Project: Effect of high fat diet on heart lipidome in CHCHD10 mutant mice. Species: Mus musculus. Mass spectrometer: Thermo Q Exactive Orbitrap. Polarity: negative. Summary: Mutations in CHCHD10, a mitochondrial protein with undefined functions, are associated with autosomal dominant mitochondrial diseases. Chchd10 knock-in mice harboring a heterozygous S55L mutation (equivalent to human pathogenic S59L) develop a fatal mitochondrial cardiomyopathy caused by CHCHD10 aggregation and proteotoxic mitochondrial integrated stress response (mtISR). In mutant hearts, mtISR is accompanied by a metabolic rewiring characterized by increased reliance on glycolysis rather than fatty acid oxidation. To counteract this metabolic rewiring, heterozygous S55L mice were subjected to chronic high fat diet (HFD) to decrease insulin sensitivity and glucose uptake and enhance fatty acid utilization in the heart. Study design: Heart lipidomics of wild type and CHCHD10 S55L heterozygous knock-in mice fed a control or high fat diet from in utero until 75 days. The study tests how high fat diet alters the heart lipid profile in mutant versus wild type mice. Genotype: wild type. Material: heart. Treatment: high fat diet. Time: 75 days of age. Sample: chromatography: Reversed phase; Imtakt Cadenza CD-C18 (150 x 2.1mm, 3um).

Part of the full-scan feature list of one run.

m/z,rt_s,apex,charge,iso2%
792.4860,467,7.3e4,-,-
634.8823,467,7.2e4,-,-
822.4259,467,6.6e4,-,-
1571.8802,467,6.5e4,-,-
1506.9690,467,6.3e4,1,-
564.2702,469,5.3e5,-,-
1442.9422,469,4.5e5,1,34
621.2377,469,3.9e5,1,18
1486.9066,469,3.8e5,1,40
999.5832,469,3.5e5,1,22
283.2635,469,2.9e5,1,-
1068.5851,469,2.5e5,1,-
625.2309,469,2.1e5,1,-
1045.5796,469,1.9e5,-,-
605.1749,469,1.3e5,1,69
1059.6018,469,1.2e5,1,-
1480.8918,469,1.1e5,1,-
650.2229,469,1.0e5,1,-
596.2794,469,9.5e4,-,-
1041.5676,469,9.5e4,1,73
1082.5267,469,9.1e4,1,-
1562.8991,469,8.8e4,-,-
1502.8781,469,8.3e4,1,-
648.2230,469,7.6e4,-,-
827.3737,469,7.2e4,-,-
634.2794,469,7.0e4,-,-
689.3768,469,5.8e4,-,-
600.2692,470,3.5e5,1,-
1119.5859,470,1.6e5,1,18
700.2460,470,1.1e5,-,-
539.2722,470,1.0e5,-,-
543.3048,470,1.0e5,-,-
480.3663,470,8.8e4,-,-
1136.5693,470,8.1e4,-,-
559.3796,470,7.3e4,-,-
594.2901,470,7.2e4,-,-
1114.5705,470,6.8e4,-,-
1139.6484,470,6.6e4,-,-
1135.5566,470,6.2e4,-,-
1103.5674,471,1.7e5,-,-
480.5839,471,1.2e5,1,-
540.2644,471,1.2e5,-,-
627.2586,471,7.9e4,-,-
694.2259,471,6.8e4,-,-
1084.5546,471,6.2e4,-,-
649.2496,471,6.0e4,-,-
987.6414,471,5.7e4,-,-
629.2421,471,5.6e4,-,-
636.3138,471,5.6e4,-,-
419.2576,471,5.0e4,-,-
506.3251,472,4.7e5,1,-
684.2723,472,2.5e5,1,-
633.2769,472,2.4e5,-,-
701.2627,472,1.1e5,-,-
473.3070,472,7.8e4,-,-
752.2594,472,6.4e4,-,-
673.3658,473,2.2e5,1,-
668.2559,473,1.5e5,1,-
606.2559,473,1.2e5,1,46
421.2726,474,8.3e4,1,-
685.2457,474,6.6e4,-,-
650.2655,474,6.4e4,-,-
736.2443,474,5.3e4,-,-
514.1666,476,2.2e5,1,9
457.1914,476,8.3e4,1,-
463.2088,476,5.9e4,1,-
395.2207,476,5.5e4,1,-
475.1636,477,9.4e4,1,41
412.2110,477,7.2e4,1,-
446.1324,477,6.3e4,1,25
427.1586,477,6.2e4,1,-
622.3756,479,1.3e5,1,-
595.3566,480,5.1e4,1,-
494.3262,482,1.4e5,1,-
552.3683,483,3.8e5,1,6
623.3512,483,1.0e5,1,-
620.3564,483,5.5e4,-,-
649.3677,487,1.8e5,-,-
648.3916,489,2.6e5,1,6
621.3732,489,9.6e4,-,-
513.3377,493,6.5e4,1,-
576.3336,494,4.5e5,1,-
549.3167,494,1.4e5,1,42
559.3433,494,8.3e4,1,-
582.3788,496,3.4e5,1,6
500.2089,496,5.4e4,1,-
554.3838,498,1.2e5,1,-
650.3692,498,6.0e4,1,-
585.3586,501,3.9e5,1,5
539.3532,501,2.6e5,1,-
577.3259,501,2.5e5,1,6
675.3827,501,1.8e5,1,11
417.2137,501,6.0e4,1,-
277.1229,501,5.6e4,-,-
387.2106,501,5.4e4,-,-
946.3508,503,5.8e5,1,18
490.1671,503,2.4e5,1,8
929.3609,503,2.2e5,1,19
451.1643,503,2.0e5,1,43
494.1615,503,1.6e5,1,-
433.1912,503,1.6e5,1,-
709.3997,503,1.5e5,1,41
403.1586,503,1.3e5,1,-
422.1328,503,1.1e5,1,30
919.3319,503,1.1e5,1,44
558.1545,503,9.2e4,1,-
464.0750,503,9.1e4,-,-
388.2113,503,8.9e4,1,-
508.2134,503,8.0e4,1,-
519.1513,503,7.8e4,1,40
752.3966,503,7.5e4,1,-
466.0719,503,6.8e4,-,-
481.1134,503,6.4e4,-,-
690.3969,503,6.1e4,1,-
501.1789,503,5.8e4,-,-
473.2833,504,7.5e4,1,-
634.8822,504,6.2e4,-,-
449.1635,504,5.8e4,1,-
439.2087,504,5.2e4,-,-
674.4068,506,5.7e4,1,-
600.2904,509,5.4e5,1,-
951.6197,509,2.3e5,1,14
548.2766,509,1.7e5,-,-
584.2751,509,1.6e5,1,-
617.2820,509,1.5e5,1,-
736.2659,509,7.3e4,1,-
652.2619,509,7.0e4,1,-
590.2618,509,6.9e4,1,33
1019.6067,509,5.1e4,1,-
549.2932,510,5.8e5,1,5
929.6383,510,2.7e5,1,18
562.2927,510,2.0e5,1,-
668.2785,510,1.7e5,1,-
522.2736,510,1.6e5,1,40
594.2735,510,1.5e5,1,-
662.2610,510,1.0e5,1,-
616.2642,510,1.0e5,-,-
565.2670,510,7.7e4,1,-
684.2512,510,6.0e4,-,-
634.2718,510,5.4e4,-,-
609.2373,510,5.0e4,1,-
605.2432,510,5.0e4,-,-
685.2696,512,7.2e4,1,-
490.3309,513,2.6e5,1,6
329.2491,515,1.3e5,1,-
485.0697,515,8.4e4,1,-
713.1320,517,6.3e4,1,29
776.1276,517,5.4e4,1,30
628.3652,518,3.1e5,1,-
494.3262,518,2.4e5,1,5
601.3461,522,1.1e5,-,-
466.3319,523,2.0e5,1,-
611.3748,523,7.8e4,1,-
293.1764,525,2.9e5,1,-
534.1549,525,1.1e5,-,-
236.1058,525,7.8e4,1,-
473.2836,525,7.2e4,1,-
221.1550,525,7.1e4,-,-
242.9438,525,6.2e4,-,-
367.2647,525,5.4e4,1,-
325.1848,526,6.7e5,1,5
339.2004,526,4.7e5,1,5
297.1534,526,2.7e5,1,6
466.1671,526,2.2e5,1,7
231.9320,526,2.1e5,-,-
481.3335,526,1.6e5,1,-
265.1484,526,1.3e5,1,-
364.2116,526,1.1e5,1,-
363.2105,526,1.1e5,-,-
440.0753,526,7.8e4,1,84
457.1141,526,7.5e4,1,38
634.8825,526,7.4e4,1,33
470.1616,526,6.8e4,1,-
623.4448,526,5.5e4,1,-
248.9609,526,5.1e4,-,-
379.1586,527,2.4e5,1,-
398.1328,527,1.6e5,1,31
642.3971,527,1.0e5,1,16
427.1642,527,9.9e4,1,38
658.3917,527,7.3e4,1,18
439.1921,527,6.4e4,1,-
455.1136,527,5.8e4,-,-
650.9509,527,5.6e4,1,33
499.3652,528,5.9e4,1,-
817.4022,528,5.4e4,1,-
367.2472,528,5.3e4,1,-
454.1145,528,5.2e4,-,-
299.2597,529,5.0e5,1,-
578.3492,529,1.7e5,1,-
551.3300,529,7.1e4,1,38
825.1099,536,3.3e5,1,27
971.5082,536,1.9e5,1,18
797.1149,536,9.3e4,1,73
577.3462,536,5.2e4,-,-
993.4903,536,5.1e4,1,21
842.0998,537,2.1e5,1,27
604.3654,537,1.5e5,1,8
325.2755,541,3.9e5,1,3
329.2493,547,1.9e5,1,-
675.3830,548,2.6e5,1,8
664.3824,548,5.2e4,1,-
596.3948,550,3.5e5,1,8
649.3673,550,3.1e5,1,8
945.4899,553,1.8e5,1,-
630.3807,557,1.0e5,1,-
669.2682,557,6.8e4,1,-
585.2642,557,5.2e4,1,-
550.2831,558,5.9e5,1,4
533.2926,558,5.2e5,1,6
523.2637,558,7.1e4,1,38
549.2670,558,6.0e4,-,-
618.2721,558,5.7e4,1,-
563.2829,558,5.4e4,1,9
601.2804,560,1.8e5,1,-
595.2634,560,5.0e4,1,-
945.4898,570,4.7e5,1,17
961.4639,570,5.1e4,1,24
1013.4776,571,1.1e5,1,15
1030.4670,571,7.5e4,1,20
508.3417,575,1.1e5,1,-
736.5212,576,2.4e5,1,14
949.5241,581,7.5e4,1,20
677.3985,586,2.1e5,1,9
961.4634,588,1.1e5,1,22
651.3829,588,9.5e4,1,-
1043.4666,588,9.1e4,1,16
1081.4661,588,7.9e4,1,19
650.4070,588,5.9e4,1,-
976.4185,588,5.4e4,1,32
1013.4772,590,2.0e5,1,22
1030.4668,590,1.5e5,1,13
1007.4604,590,6.3e4,1,-
1065.4497,590,6.3e4,1,-
1098.4528,590,5.1e4,1,9
331.2648,593,8.6e4,1,-
949.5239,601,1.2e5,1,19
866.5577,605,8.2e4,1,-
587.3750,607,8.3e4,1,-
541.3693,607,5.5e4,1,-
604.3654,608,4.8e5,1,13
355.1590,608,1.7e5,1,-
567.3849,608,1.6e5,1,-
577.3461,608,1.3e5,1,32
603.3620,610,4.0e5,-,-
613.3907,610,2.4e5,1,9
591.4142,610,9.6e4,1,-
510.1548,610,7.6e4,1,-
374.1328,611,9.1e4,1,31
442.1674,611,9.0e4,1,-
574.4239,611,8.8e4,1,-
594.3973,611,5.8e4,1,-
255.2335,613,1.6e5,1,-
311.1693,622,5.8e5,1,5
325.1849,622,5.4e5,1,5
339.2005,622,4.0e5,1,5
297.1535,622,2.0e5,1,8
231.9320,622,1.5e5,-,-
265.1484,622,1.2e5,1,-
366.2269,622,1.1e5,1,-
646.4286,622,9.1e4,1,13
459.1297,622,7.7e4,1,49
473.2836,622,7.6e4,-,-
442.0910,622,6.7e4,1,95
423.3279,622,6.6e4,1,-
818.5586,622,5.6e4,1,18
457.1291,622,5.2e4,-,-
293.1765,623,2.6e5,1,-
381.1746,623,2.1e5,1,-
468.1829,623,1.7e5,1,10
400.1483,623,1.3e5,1,34
536.1706,623,1.0e5,1,12
365.2258,623,8.8e4,-,-
634.8827,623,7.9e4,1,28
429.1799,623,7.7e4,1,43
662.4235,623,7.1e4,1,-
236.1058,623,7.0e4,1,-
221.1551,623,5.6e4,-,-
650.9510,623,5.5e4,1,44
441.2078,623,5.1e4,1,-
281.2491,624,4.8e5,1,2
656.3968,627,1.1e5,1,7
518.3625,627,9.8e4,1,-
560.3345,628,1.3e5,1,-
628.3222,628,5.1e4,1,-
577.3254,629,5.8e4,1,-
947.5055,629,5.2e4,-,-
842.5577,634,5.4e4,1,-
971.5083,639,1.1e5,1,-
865.5051,639,1.1e5,1,16
804.5209,647,5.6e4,1,-
951.5393,649,6.2e4,1,23
579.3619,651,6.8e4,1,34
925.5241,652,2.7e5,1,17
606.3810,652,2.3e5,1,9
947.5058,652,7.0e4,1,-
632.3968,653,2.6e5,1,8
605.3779,653,8.1e4,-,-
615.4065,653,5.5e4,1,-
841.5050,666,9.2e4,1,19
951.5397,671,8.2e4,1,18
605.4074,674,8.3e4,1,-
658.4125,676,8.7e4,1,10
926.5240,676,7.6e4,1,-
817.5049,687,3.3e5,1,14
762.5098,687,5.4e4,1,-
945.4900,688,3.4e5,1,-
1013.4777,688,8.4e4,1,19
764.5522,688,8.3e4,1,16
1030.4672,688,6.2e4,1,20
443.2484,697,8.2e4,1,12
899.5318,711,2.6e5,1,18
793.5049,716,2.5e5,1,16
854.5002,717,4.3e5,1,17
867.5210,717,9.0e4,1,16
876.4821,717,7.5e4,1,29
949.5239,722,8.4e4,1,-
894.5894,726,5.2e4,1,-
880.5162,728,1.0e5,1,23
905.5214,733,7.5e4,1,17
837.4923,737,8.9e4,1,11
769.5046,738,6.5e5,1,14
658.4125,738,1.1e5,1,8
632.3967,740,1.4e5,1,9
830.5001,752,6.9e5,1,15
852.4819,753,1.1e5,1,-
872.5471,757,3.6e5,1,16
869.5361,758,6.4e4,1,22
940.5343,758,6.4e4,1,15
470.1987,762,7.1e4,1,-
402.1641,762,5.6e4,1,41
236.1058,762,5.6e4,-,-
538.1862,762,5.6e4,1,-
650.9509,762,5.3e4,1,34
473.2836,762,5.1e4,1,-
856.5150,763,1.4e5,-,-
283.2648,763,1.3e5,1,-
383.1903,763,8.0e4,1,-
870.5893,763,6.3e4,1,23
634.8826,763,6.0e4,1,33
949.5087,764,1.2e5,1,17
806.5361,766,1.1e5,1,16
817.5052,766,9.2e4,1,-
1370.7827,770,7.9e4,1,34
795.5205,771,7.1e4,1,20
806.5003,776,2.2e5,-,-
807.5036,780,9.8e4,1,-
939.5529,781,1.1e5,1,19
990.5502,782,2.1e5,1,22
1058.5380,782,6.7e4,1,16
819.5204,784,3.4e5,1,16
857.5205,786,4.9e5,1,17
925.5217,789,2.0e5,1,18
947.5057,789,6.2e4,1,-
660.4280,792,1.6e5,1,10
1167.7034,792,1.4e5,1,24
848.5468,793,5.5e5,1,15
916.5345,793,9.5e4,1,16
798.5310,793,8.5e4,1,14
865.5373,793,6.1e4,1,-
634.4121,795,1.2e5,1,11
907.5385,797,7.5e4,1,20
1151.7086,798,2.0e5,1,24
852.4819,802,1.1e5,1,-
784.4942,803,6.8e5,1,14
874.5623,803,6.8e4,-,-
869.4725,803,5.5e4,1,17
782.5364,805,7.2e4,1,-
856.5155,806,7.8e4,-,-
951.5387,808,9.2e4,1,21
743.4887,811,5.2e4,1,-
890.5188,812,1.8e5,1,-
839.5205,812,1.0e5,1,-
958.5071,812,6.2e4,1,-
821.5357,813,7.5e4,-,-
974.5201,814,9.4e4,-,-
1474.8288,816,1.0e5,1,39
1177.7231,816,7.9e4,-,-
733.5215,816,7.2e4,1,-
652.4569,818,6.3e4,1,-
1028.5173,818,6.2e4,-,-
1102.5251,818,6.1e4,1,25
966.5490,819,4.5e5,1,21
795.5196,819,3.4e5,1,23
915.5519,819,2.9e5,1,-
1034.5365,819,1.6e5,1,24
983.5381,819,1.2e5,1,-
888.5335,819,9.8e4,1,-
841.5363,819,7.5e4,1,-
904.5125,819,7.4e4,1,-
1051.5250,819,7.2e4,1,-
1178.7262,819,6.5e4,-,-
892.5333,820,1.4e5,1,15
956.5200,820,5.6e4,1,-
1000.5336,822,9.9e4,1,-
969.5334,823,2.0e5,1,16
851.5585,823,7.1e4,1,-
1037.5219,823,6.5e4,1,21
986.5241,825,8.8e4,1,16
1034.4818,826,6.4e4,1,29
1085.4837,826,5.7e4,1,-
